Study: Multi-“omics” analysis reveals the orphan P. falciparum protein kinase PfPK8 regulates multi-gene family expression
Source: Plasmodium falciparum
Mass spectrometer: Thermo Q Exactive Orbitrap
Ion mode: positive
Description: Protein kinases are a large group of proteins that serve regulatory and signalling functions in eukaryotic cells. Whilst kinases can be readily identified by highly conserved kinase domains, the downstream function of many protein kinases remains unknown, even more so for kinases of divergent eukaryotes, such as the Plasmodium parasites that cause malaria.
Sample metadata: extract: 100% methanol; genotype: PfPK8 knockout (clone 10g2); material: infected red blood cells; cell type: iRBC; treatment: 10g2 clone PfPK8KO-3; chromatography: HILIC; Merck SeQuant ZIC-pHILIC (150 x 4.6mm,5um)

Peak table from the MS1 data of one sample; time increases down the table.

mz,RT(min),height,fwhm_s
497.272,11.35,1.3e5,17
472.377,11.35,1.2e5,8
132.112,11.37,8.5e5,5
763.603,11.37,7.7e5,75
515.225,11.37,7.2e5,18
260.149,11.37,5.3e5,45
362.192,11.37,4.8e5,11
189.113,11.37,4.8e5,20
251.164,11.37,3.1e5,6
392.203,11.37,2.7e5,12
340.204,11.37,2.6e5,7
194.085,11.37,1.9e5,6
226.144,11.37,1.8e5,11
87.840,11.37,1.6e5,12
612.556,11.37,1.6e5,14
776.614,11.37,1.5e5,11
358.233,11.37,1.4e5,5
244.129,11.37,1.3e5,11
187.125,11.39,1.2e6,8
187.094,11.39,6.6e5,10
187.085,11.39,5.3e5,6
217.140,11.39,4.5e5,8
340.303,11.39,4.5e5,9
740.520,11.39,4.0e5,105
581.341,11.39,3.8e5,15
766.536,11.39,2.7e5,46
217.090,11.39,2.2e5,6
192.138,11.39,2.0e5,141
453.410,11.39,1.8e5,6
399.234,11.40,3.4e5,13
393.198,11.40,1.6e5,8
130.966,11.42,2.9e5,18
248.149,11.42,2.6e5,22
276.196,11.42,1.8e5,10
332.075,11.42,1.6e5,6
243.288,11.42,1.6e5,15
355.223,11.42,1.3e5,7
124.087,11.43,3.4e5,206
674.350,11.43,2.8e5,15
795.571,11.43,1.5e5,4
451.328,11.43,1.4e5,10
340.216,11.45,4.6e5,8
188.128,11.45,3.6e5,39
224.128,11.45,3.4e5,86
187.135,11.45,2.7e5,6
257.124,11.45,2.5e5,18
261.108,11.45,2.5e5,18
253.079,11.45,2.1e5,10
100.112,11.45,1.9e5,19
428.206,11.45,1.8e5,17
334.260,11.45,1.6e5,5
242.284,11.46,6.7e5,88
338.181,11.46,6.2e5,13
231.251,11.46,4.7e5,52
231.097,11.46,4.2e5,20
769.556,11.46,3.0e5,107
187.042,11.46,1.6e5,13
682.521,11.46,1.5e5,9
187.178,11.46,1.4e5,10
355.172,11.48,8.6e5,14
262.103,11.48,6.8e5,17
471.220,11.48,2.6e5,13
388.157,11.48,2.2e5,11
741.523,11.48,2.0e5,62
389.254,11.48,1.6e5,9
378.212,11.48,1.5e5,8
187.144,11.48,1.3e5,14
304.175,11.48,1.3e5,15
656.348,11.50,2.8e5,16
150.046,11.51,3.8e5,6
286.310,11.51,2.8e5,61
150.075,11.51,2.2e5,11
435.188,11.53,2.0e5,11
466.195,11.53,1.5e5,6
283.090,11.53,1.3e5,18
428.178,11.53,1.3e5,35
104.053,11.55,6.1e5,11
438.714,11.55,2.2e5,14
318.191,11.55,1.5e5,7
354.148,11.55,1.5e5,7
655.345,11.56,6.6e5,19
409.187,11.56,6.6e5,12
217.140,11.56,4.6e5,8
243.053,11.56,3.6e5,14
187.085,11.56,2.8e5,6
340.203,11.56,2.3e5,4
340.805,11.56,1.9e5,5
453.411,11.56,1.6e5,5
412.304,11.56,1.5e5,19
465.198,11.56,1.5e5,9
377.154,11.56,1.5e5,6
507.244,11.58,1.8e5,10
146.060,11.58,1.6e5,16
348.170,11.58,1.6e5,9
87.840,11.58,1.4e5,9
348.774,11.60,1.6e5,22
536.211,11.60,1.5e5,12
443.196,11.61,5.4e5,4
511.761,11.61,5.1e5,12
227.079,11.63,5.3e5,13
205.077,11.63,2.4e5,5
217.097,11.63,2.2e5,6
187.090,11.63,2.1e5,5
416.185,11.63,1.6e5,11
347.249,11.63,1.5e5,13
446.224,11.65,3.3e5,14
199.069,11.65,1.4e5,22
177.087,11.66,1.2e6,20
313.249,11.66,1.6e5,11
381.176,11.66,1.3e5,12
289.158,11.68,7.1e5,22
579.785,11.68,2.7e5,14
453.276,11.68,1.7e5,5
441.343,11.68,1.7e5,51
577.309,11.68,1.4e5,20
159.092,11.68,1.4e5,15
538.290,11.73,1.4e5,13
896.425,11.73,1.3e5,13
168.087,11.74,7.4e5,8
218.113,11.74,6.0e5,16
498.231,11.74,4.7e5,16
340.304,11.74,4.2e5,15
289.660,11.74,3.2e5,20
212.078,11.74,2.2e5,13
366.133,11.74,2.1e5,16
453.411,11.74,1.5e5,13
250.051,11.74,1.4e5,28
1158.562,11.74,1.3e5,11
322.187,11.76,1.7e5,13
894.420,11.78,7.9e5,15
328.133,11.78,3.5e5,30
857.379,11.79,3.6e5,15
537.788,11.79,2.6e5,13
340.203,11.79,1.8e5,6
784.519,11.79,1.4e5,45
916.401,11.79,1.3e5,15
215.128,11.81,1.5e5,13
195.122,11.81,1.4e5,25
204.049,11.83,1.1e6,31
462.349,11.83,1.8e5,6
112.050,11.84,1.2e6,11
104.071,11.84,1.1e6,105
447.714,11.84,8.1e5,13
429.193,11.84,4.8e5,16
248.124,11.84,4.7e5,20
340.216,11.84,3.6e5,5
151.096,11.84,3.2e5,98
130.966,11.84,2.5e5,17
395.178,11.84,2.4e5,16
212.074,11.84,2.2e5,9
100.112,11.84,2.2e5,24
133.072,11.84,2.1e5,13
307.060,11.84,2.0e5,44
133.086,11.84,2.0e5,39
858.381,11.84,1.7e5,16
157.086,11.84,1.3e5,14
294.181,11.84,1.3e5,7
487.178,11.86,4.4e5,10
266.075,11.86,1.9e5,12
453.277,11.86,1.6e5,13
110.071,11.86,1.4e5,17
192.123,11.86,1.2e5,18
320.164,11.88,1.7e5,8
87.840,11.88,1.2e5,8
228.118,11.89,3.8e5,16
217.069,11.89,1.6e5,5
207.098,11.91,9.5e5,18
380.112,11.91,3.9e5,17
720.320,11.92,5.5e5,15
320.091,11.92,2.1e5,49
742.302,11.92,1.2e5,16
344.134,11.96,1.4e5,17
213.123,12.00,3.8e5,39
380.148,12.00,2.4e5,12
293.136,12.00,2.3e5,19
402.094,12.00,1.4e5,14
339.119,12.02,2.5e5,14
212.074,12.02,2.4e5,6
246.134,12.02,2.4e5,57
362.086,12.02,2.3e5,11
396.706,12.02,1.8e5,12
289.049,12.04,8.0e5,41
245.186,12.04,3.0e5,77
361.171,12.04,2.4e5,20
194.085,12.04,1.5e5,27
302.565,12.04,1.4e5,10
300.706,12.04,1.3e5,17
234.077,12.05,2.7e5,57
138.055,12.05,1.4e5,25
340.204,12.07,2.7e5,9
147.076,12.09,7.8e5,15
297.120,12.09,3.8e5,14
156.077,12.09,2.0e5,40
449.689,12.09,1.9e5,16
212.069,12.12,1.6e5,7
269.194,12.12,1.4e5,13
196.133,12.12,1.3e5,23
167.034,12.14,4.2e5,32
270.145,12.14,2.6e5,28
204.087,12.14,2.5e5,32
152.068,12.14,1.3e5,6
898.371,12.14,1.3e5,12
212.113,12.15,1.1e6,60
810.132,12.15,2.4e5,11
100.112,12.15,2.0e5,9
405.569,12.15,1.9e5,7
177.091,12.15,1.8e5,19
115.075,12.15,1.6e5,35
150.027,12.15,1.6e5,18
227.103,12.15,1.3e5,42
235.173,12.17,1.6e5,14
302.565,12.17,1.3e5,5
186.136,12.17,1.2e5,9
506.225,12.19,8.8e5,14
340.225,12.19,4.3e5,8
358.233,12.19,1.6e5,18
887.561,12.21,2.1e5,57
149.023,12.22,1.5e6,157
218.113,12.22,3.9e5,15
340.315,12.22,1.7e5,11
248.132,12.22,1.3e5,11
220.118,12.22,1.2e5,8
274.092,12.24,1.9e5,19
152.073,12.24,1.7e5,8
793.565,12.24,1.3e5,22
153.054,12.25,3.5e5,13
247.129,12.27,1.2e6,16
812.542,12.27,5.5e5,152
644.361,12.27,3.4e5,15
556.236,12.27,2.3e5,12
244.174,12.27,1.3e5,13
281.136,12.29,7.8e5,12
243.109,12.29,4.8e5,16
250.118,12.29,3.2e5,206
341.174,12.29,2.4e5,12
260.169,12.29,1.3e5,5
391.182,12.30,4.2e5,16
152.069,12.30,3.5e5,17
204.123,12.30,1.2e5,30
130.075,12.32,1.1e6,4
288.203,12.32,4.4e5,16
130.100,12.32,4.3e5,12
340.216,12.32,4.3e5,12
152.044,12.32,3.0e5,12
212.074,12.32,2.6e5,4
645.363,12.32,1.9e5,13
301.151,12.33,7.3e5,17
402.145,12.33,1.9e5,14
462.350,12.33,1.3e5,13
223.075,12.33,1.3e5,10
230.066,12.35,2.3e5,14
351.250,12.35,1.5e5,10
87.840,12.35,1.3e5,16
376.137,12.37,2.7e5,11
248.076,12.37,1.8e5,12
131.084,12.37,1.7e5,10
269.136,12.37,1.7e5,11
177.087,12.37,1.7e5,7
401.204,12.37,1.6e5,9
260.113,12.37,1.3e5,10
100.112,12.38,2.0e5,45
302.155,12.38,1.6e5,15
213.160,12.38,1.5e5,8
201.576,12.38,1.3e5,8
278.123,12.40,6.1e5,14
143.045,12.40,5.2e5,12
147.065,12.40,1.8e5,9
721.551,12.40,1.4e5,31
173.092,12.41,1.4e6,12
428.177,12.41,1.1e6,13
130.096,12.41,5.9e5,7
300.203,12.41,2.6e5,30
526.374,12.41,2.2e5,36
414.171,12.41,1.8e5,5
348.774,12.41,1.8e5,28
129.055,12.41,1.7e5,10
87.840,12.41,1.4e5,16
312.166,12.41,1.4e5,10
633.262,12.43,6.2e5,11
260.197,12.43,4.6e5,17
340.316,12.43,2.2e5,5
130.076,12.45,7.6e5,5
364.136,12.45,6.3e5,10
340.216,12.45,4.3e5,8
212.074,12.45,2.4e5,8
257.096,12.45,2.1e5,12
453.276,12.45,1.8e5,20
300.130,12.45,1.2e5,14
234.108,12.46,8.2e5,21
344.091,12.46,6.1e5,15
235.165,12.46,5.7e5,9
256.104,12.46,4.7e5,13
140.068,12.46,4.4e5,10
304.150,12.46,3.4e5,15
163.060,12.46,2.6e5,14
245.113,12.46,2.4e5,41
123.080,12.46,1.5e5,15
982.657,12.48,2.7e5,13
198.097,12.48,1.4e5,15
118.095,12.49,1.1e6,9
198.089,12.49,2.5e5,12
118.071,12.51,3.2e5,11
118.119,12.51,1.5e5,9
244.129,12.53,6.7e5,14
574.094,12.53,2.1e5,12
349.766,12.54,1.7e5,8
603.534,12.54,1.3e5,5
370.172,12.56,2.3e5,12
838.556,12.56,1.3e5,13
318.130,12.59,4.9e5,13
227.677,12.59,2.8e5,20
872.075,12.59,1.5e5,20
329.244,12.59,1.5e5,11
496.203,12.60,2.8e5,13
136.062,12.60,2.0e5,15
440.143,12.60,1.8e5,13
348.756,12.60,1.4e5,5
606.552,12.62,2.8e5,23
458.188,12.62,1.6e5,11
147.076,12.64,2.9e5,17
497.058,12.64,2.4e5,21
314.280,12.65,1.3e5,10
116.082,12.67,6.1e5,8
552.059,12.67,3.8e5,18
501.053,12.67,2.5e5,22
499.056,12.68,4.0e5,19
444.056,12.68,3.2e5,20
530.252,12.68,2.5e5,8
448.050,12.68,2.5e5,20
1194.089,12.68,2.4e5,18
605.063,12.68,1.7e5,21
866.583,12.68,1.5e5,15
87.840,12.68,1.2e5,13
116.060,12.70,1.3e6,12
446.053,12.70,4.2e5,22
207.076,12.70,2.9e5,11
345.046,12.70,2.8e5,14
721.054,12.70,2.6e5,19
1196.085,12.70,2.4e5,16
873.073,12.70,2.2e5,15
116.106,12.70,2.1e5,9
550.063,12.70,1.6e5,20
347.249,12.70,1.5e5,7
1190.090,12.70,1.5e5,9
391.053,12.70,1.3e5,21
609.058,12.70,1.3e5,6
709.072,12.71,1.4e6,22
719.058,12.71,6.4e5,25
231.134,12.71,3.7e5,10
876.070,12.71,1.8e5,17
555.056,12.71,1.7e5,11
302.565,12.71,1.5e5,19
503.051,12.71,1.5e5,8
606.062,12.71,1.4e5,10
285.047,12.71,1.3e5,15
878.066,12.71,1.3e5,5
116.062,12.73,1.5e6,14
605.548,12.73,5.2e5,136
322.107,12.73,3.8e5,13
340.047,12.73,3.5e5,18
553.059,12.73,2.8e5,21
1192.091,12.73,2.7e5,8
194.118,12.73,2.6e5,84
874.072,12.73,2.2e5,18
718.060,12.73,1.6e5,18
187.126,12.73,1.5e5,10
342.044,12.73,1.5e5,19
871.075,12.73,1.4e5,10
117.068,12.75,3.7e5,12
327.160,12.75,2.4e5,13
875.071,12.75,2.0e5,17
336.053,12.75,1.9e5,18
163.071,12.75,1.7e5,11
393.051,12.75,1.7e5,20
339.753,12.75,1.3e5,6
203.102,12.76,7.1e5,16
224.128,12.76,3.8e5,64
338.050,12.76,3.6e5,25
707.075,12.76,3.0e5,22
554.056,12.76,2.7e5,21
179.040,12.76,2.6e5,4
551.062,12.76,2.0e5,20
177.043,12.76,1.7e5,8
235.172,12.76,1.5e5,16
340.091,12.76,1.5e5,10
556.054,12.76,1.4e5,7
658.064,12.76,1.3e5,4
262.128,12.78,6.8e5,14
277.103,12.78,5.5e5,30
172.133,12.78,3.8e5,14
376.146,12.78,1.6e5,10
530.753,12.78,1.4e5,10
327.088,12.79,2.3e5,8
177.091,12.79,1.6e5,5
275.135,12.82,1.9e5,12
334.259,12.82,1.7e5,7
115.075,12.82,1.5e5,21
793.568,12.82,1.3e5,6
110.071,12.84,1.4e5,12
504.137,12.84,1.4e5,7
